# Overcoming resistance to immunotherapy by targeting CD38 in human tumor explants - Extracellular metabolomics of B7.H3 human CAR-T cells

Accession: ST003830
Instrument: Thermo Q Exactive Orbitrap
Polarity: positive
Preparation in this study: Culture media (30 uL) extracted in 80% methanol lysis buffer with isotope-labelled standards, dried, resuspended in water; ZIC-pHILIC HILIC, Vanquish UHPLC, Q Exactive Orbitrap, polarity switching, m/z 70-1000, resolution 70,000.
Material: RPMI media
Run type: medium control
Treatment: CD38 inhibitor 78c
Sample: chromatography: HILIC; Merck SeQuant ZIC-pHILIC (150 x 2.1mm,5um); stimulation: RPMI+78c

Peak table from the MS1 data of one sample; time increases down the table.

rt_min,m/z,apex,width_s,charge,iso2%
13.40,130.050,8.1e5,13,-,-
13.46,147.162,5.2e5,22,-,-
13.46,901.735,3.9e5,6,-,-
13.47,147.119,1.9e6,17,-,-
13.47,147.103,5.1e5,14,-,-
13.49,147.118,1.8e6,17,-,-
13.49,359.164,9.9e5,17,-,-
13.49,293.218,6.4e5,14,-,-
13.49,210.109,5.6e5,21,-,-
13.51,169.095,2.6e6,19,1,-
13.51,191.103,8.8e5,19,-,-
13.51,315.188,6.4e5,19,1,20
13.53,118.086,3.6e6,12,-,-
13.53,191.077,3.3e6,20,1,-
13.53,148.110,2.3e6,19,1,-
13.53,112.076,1.0e6,16,-,-
13.53,154.124,6.7e5,17,-,-
13.53,582.273,5.8e5,48,-,-
13.53,101.107,4.9e5,17,-,-
13.53,90.095,3.6e5,17,-,-
13.55,85.084,6.2e5,19,-,-
13.55,194.085,4.9e5,42,-,-
13.55,912.534,3.9e5,9,-,-
13.55,136.100,3.7e5,19,-,-
13.57,99.092,3.7e5,21,-,-
13.59,147.108,2.0e6,15,-,-
13.59,147.108,1.4e6,6,-,-
13.59,912.664,4.9e5,13,-,-
13.61,147.160,6.9e5,20,-,-
13.63,147.123,3.9e5,20,-,-
13.67,130.050,8.5e5,24,-,-
13.71,233.124,5.9e5,13,-,-
13.73,118.086,3.5e6,38,1,-
13.77,253.096,3.6e5,10,-,-
13.79,70.065,9.3e5,7,-,-
13.79,175.056,8.9e5,6,-,-
13.86,127.098,2.0e6,6,-,-
13.86,393.194,1.0e6,10,-,-
13.90,175.103,1.2e6,9,-,-
13.92,567.306,5.3e5,18,-,-
